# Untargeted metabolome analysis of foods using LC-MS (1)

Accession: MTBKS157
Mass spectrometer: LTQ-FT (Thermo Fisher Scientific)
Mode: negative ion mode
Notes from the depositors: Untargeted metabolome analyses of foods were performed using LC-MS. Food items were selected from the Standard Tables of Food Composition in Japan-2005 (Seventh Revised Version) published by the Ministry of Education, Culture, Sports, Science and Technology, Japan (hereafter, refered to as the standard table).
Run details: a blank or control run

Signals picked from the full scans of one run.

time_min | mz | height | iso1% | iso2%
102.30 | 757.513 | 1.2e3 | - | -
102.30 | 585.358 | 1.1e3 | - | -
102.35 | 541.246 | 1.7e3 | - | -
102.35 | 457.313 | 1.3e3 | - | -
102.35 | 1065.976 | 1.3e3 | - | -
102.35 | 738.499 | 1.3e3 | - | -
102.35 | 373.239 | 1.1e3 | - | -
102.35 | 504.207 | 1.1e3 | - | -
102.35 | 621.484 | 9.0e2 | - | -
102.35 | 435.220 | 6.7e2 | - | -
102.39 | 502.206 | 2.0e3 | - | -
102.39 | 412.234 | 1.9e3 | - | -
102.39 | 440.283 | 1.6e3 | - | -
102.39 | 439.215 | 1.2e3 | - | -
102.39 | 327.216 | 1.2e3 | - | -
102.39 | 377.198 | 1.0e3 | - | -
102.39 | 645.469 | 8.9e2 | - | -
102.43 | 733.447 | 2.0e3 | 50 | -
102.43 | 460.370 | 1.9e3 | - | -
102.43 | 1094.218 | 1.7e3 | 79 | -
102.43 | 703.474 | 1.4e3 | - | -
102.43 | 1005.803 | 1.2e3 | - | -
102.43 | 797.497 | 1.1e3 | - | -
102.43 | 701.441 | 1.0e3 | - | -
102.43 | 739.493 | 1.0e3 | - | -
102.43 | 443.245 | 7.6e2 | - | -
102.43 | 782.543 | 5.9e2 | - | -
102.48 | 1102.249 | 1.6e3 | - | -
102.48 | 455.272 | 1.4e3 | - | -
102.48 | 1110.618 | 1.4e3 | - | -
102.48 | 838.604 | 1.4e3 | - | -
102.48 | 819.591 | 1.2e3 | - | -
102.48 | 705.435 | 1.1e3 | - | -
102.48 | 704.569 | 1.0e3 | - | -
102.48 | 465.266 | 1.0e3 | - | -
102.48 | 354.216 | 9.9e2 | - | -
102.52 | 394.596 | 2.0e3 | - | -
102.52 | 460.360 | 1.6e3 | - | -
102.52 | 631.490 | 1.6e3 | - | -
102.52 | 409.266 | 1.4e3 | - | -
102.52 | 974.817 | 1.2e3 | - | -
102.52 | 440.184 | 1.1e3 | - | -
102.52 | 525.323 | 8.7e2 | - | -
102.52 | 465.230 | 8.4e2 | - | -
102.52 | 407.189 | 7.7e2 | - | -
102.57 | 781.540 | 2.0e3 | - | -
102.57 | 739.513 | 1.8e3 | - | -
102.57 | 721.483 | 1.7e3 | - | -
102.57 | 720.435 | 1.6e3 | - | -
102.57 | 629.547 | 1.5e3 | - | -
102.57 | 453.259 | 1.3e3 | - | -
102.57 | 1019.801 | 1.2e3 | 78 | -
102.57 | 299.261 | 1.2e3 | - | -
102.57 | 595.232 | 1.1e3 | - | -
102.57 | 725.515 | 1.0e3 | - | -
102.57 | 987.792 | 1.0e3 | - | -
102.57 | 709.465 | 9.2e2 | - | -
102.57 | 703.546 | 9.0e2 | - | -
102.57 | 422.795 | 8.7e2 | - | -
102.57 | 127.330 | 7.1e2 | - | -
102.61 | 705.544 | 2.0e3 | 49 | -
102.61 | 640.499 | 1.8e3 | - | -
102.61 | 760.629 | 1.4e3 | - | -
102.61 | 519.236 | 1.4e3 | - | -
102.61 | 775.509 | 1.3e3 | - | -
102.61 | 765.562 | 1.0e3 | - | -
102.61 | 953.731 | 9.2e2 | - | -
102.61 | 357.216 | 7.3e2 | - | -
102.66 | 973.813 | 2.1e3 | - | -
102.66 | 299.253 | 1.5e3 | - | -
102.66 | 728.462 | 1.4e3 | - | -
102.66 | 719.522 | 1.2e3 | - | -
102.66 | 1282.945 | 1.2e3 | - | -
102.66 | 518.259 | 8.6e2 | - | -
102.66 | 580.957 | 8.0e2 | - | -
102.70 | 690.571 | 2.0e3 | - | -
102.70 | 735.553 | 1.6e3 | - | -
102.70 | 475.228 | 1.1e3 | - | -
102.70 | 689.566 | 1.0e3 | - | -
102.70 | 255.195 | 9.5e2 | - | -
102.70 | 543.307 | 8.4e2 | - | -
102.75 | 394.605 | 2.0e3 | - | -
102.75 | 408.284 | 1.8e3 | - | -
102.75 | 751.560 | 1.0e3 | - | -
102.75 | 285.206 | 9.4e2 | - | -
102.75 | 734.524 | 8.9e2 | - | -
102.75 | 701.513 | 8.8e2 | - | -
102.80 | 574.315 | 1.3e3 | - | -
102.80 | 445.246 | 1.1e3 | - | -
102.80 | 298.154 | 8.0e2 | - | -
102.80 | 720.563 | 7.0e2 | - | -
102.80 | 719.466 | 6.4e2 | - | -
102.84 | 424.964 | 2.1e3 | - | -
102.84 | 394.611 | 2.0e3 | - | -
102.84 | 279.162 | 1.6e3 | - | -
102.84 | 779.523 | 1.4e3 | - | -
102.84 | 747.498 | 1.1e3 | - | -
102.84 | 477.322 | 1.0e3 | - | -
102.84 | 459.196 | 9.7e2 | - | -
102.84 | 854.476 | 9.6e2 | - | -
102.84 | 566.337 | 9.0e2 | - | -
102.84 | 593.348 | 8.0e2 | - | -
102.89 | 920.700 | 1.7e3 | - | -
102.89 | 329.250 | 1.5e3 | - | -
102.89 | 368.292 | 1.3e3 | - | -
102.89 | 715.527 | 1.2e3 | - | -
102.89 | 747.858 | 1.1e3 | - | -
102.89 | 541.310 | 1.1e3 | - | -
102.89 | 503.259 | 1.0e3 | - | -
102.89 | 655.508 | 7.6e2 | - | -
102.89 | 236.095 | 6.5e2 | - | -
102.94 | 701.549 | 1.9e3 | - | -
102.94 | 344.268 | 1.2e3 | - | -
102.94 | 438.249 | 9.0e2 | - | -
102.94 | 780.509 | 8.6e2 | - | -
102.94 | 595.290 | 6.4e2 | - | -
102.98 | 441.277 | 2.0e3 | - | -
102.98 | 468.232 | 1.2e3 | - | -
102.98 | 482.422 | 1.2e3 | - | -
102.98 | 584.350 | 9.0e2 | - | -
102.98 | 480.916 | 8.3e2 | - | -
102.98 | 251.070 | 7.6e2 | - | -
102.98 | 489.206 | 7.0e2 | - | -
102.98 | 387.273 | 6.2e2 | - | -
102.98 | 385.202 | 6.2e2 | - | -
102.98 | 555.260 | 6.1e2 | - | -
103.03 | 459.366 | 1.2e3 | - | -
103.03 | 669.523 | 9.8e2 | - | -
103.03 | 687.533 | 9.2e2 | - | -
103.03 | 801.466 | 9.1e2 | - | -
103.03 | 442.262 | 8.7e2 | - | -
103.08 | 702.552 | 9.6e2 | - | -
103.08 | 509.274 | 8.4e2 | - | -
103.08 | 521.254 | 7.7e2 | - | -
103.08 | 561.226 | 5.5e2 | - | -
103.12 | 711.527 | 2.1e3 | - | -
103.12 | 430.244 | 1.7e3 | - | -
103.12 | 655.544 | 1.4e3 | - | -
103.12 | 787.487 | 1.2e3 | - | -
103.12 | 514.237 | 1.1e3 | - | -
103.12 | 747.463 | 8.8e2 | - | -
103.12 | 576.310 | 5.2e2 | - | -
103.17 | 460.361 | 2.0e3 | - | -
103.17 | 1182.955 | 1.2e3 | - | -
103.17 | 843.521 | 1.2e3 | - | -
103.17 | 435.257 | 9.9e2 | - | -
103.17 | 419.262 | 9.2e2 | - | -
103.17 | 515.294 | 8.3e2 | - | -
103.21 | 505.201 | 2.0e3 | - | -
103.21 | 389.252 | 2.0e3 | - | -
103.21 | 447.232 | 1.6e3 | - | -
103.21 | 634.285 | 1.1e3 | - | -
103.21 | 435.293 | 1.0e3 | - | -
103.21 | 825.510 | 9.5e2 | - | -
103.21 | 464.273 | 9.4e2 | - | -
103.21 | 837.468 | 8.6e2 | - | -
103.21 | 520.965 | 7.6e2 | - | -
103.21 | 439.189 | 5.6e2 | - | -
103.26 | 460.354 | 1.8e3 | - | -
103.26 | 651.293 | 1.5e3 | - | -
103.26 | 766.548 | 1.5e3 | - | -
103.26 | 566.340 | 1.4e3 | - | -
103.26 | 619.266 | 6.7e2 | - | -
103.26 | 303.216 | 6.2e2 | - | -
103.26 | 629.296 | 5.6e2 | - | -
103.31 | 1104.816 | 1.7e3 | - | -
103.31 | 920.691 | 1.7e3 | - | -
103.31 | 1241.253 | 1.3e3 | - | -
103.31 | 368.287 | 1.2e3 | - | -
103.31 | 440.283 | 1.0e3 | - | -
103.31 | 958.387 | 7.4e2 | - | -
103.31 | 591.236 | 7.1e2 | - | -
103.35 | 733.521 | 2.1e3 | - | -
103.35 | 836.465 | 1.8e3 | - | -
103.35 | 779.506 | 1.6e3 | - | -
103.35 | 502.204 | 1.5e3 | - | -
103.35 | 471.260 | 1.4e3 | - | -
103.35 | 742.523 | 1.3e3 | - | -
103.35 | 527.284 | 1.3e3 | - | -
103.35 | 534.122 | 1.0e3 | - | -
103.35 | 583.291 | 1.0e3 | - | -
103.35 | 681.471 | 8.7e2 | - | -
103.35 | 557.232 | 8.1e2 | - | -
103.35 | 432.241 | 7.2e2 | - | -
103.35 | 963.523 | 7.1e2 | - | -
103.35 | 330.978 | 7.0e2 | - | -
103.35 | 819.477 | 6.9e2 | - | -
103.35 | 559.320 | 6.2e2 | - | -
103.35 | 631.267 | 6.0e2 | - | -
103.40 | 598.310 | 9.0e2 | - | -
103.40 | 683.502 | 8.7e2 | - | -
103.40 | 251.070 | 7.2e2 | - | -
103.40 | 474.207 | 6.5e2 | - | -
103.40 | 343.229 | 6.4e2 | - | -
103.40 | 453.257 | 6.1e2 | - | -
103.40 | 471.178 | 5.7e2 | - | -
103.45 | 269.174 | 6.1e2 | - | -
103.45 | 641.565 | 5.6e2 | - | -
103.50 | 502.283 | 1.3e3 | - | -
103.50 | 472.273 | 1.1e3 | - | -
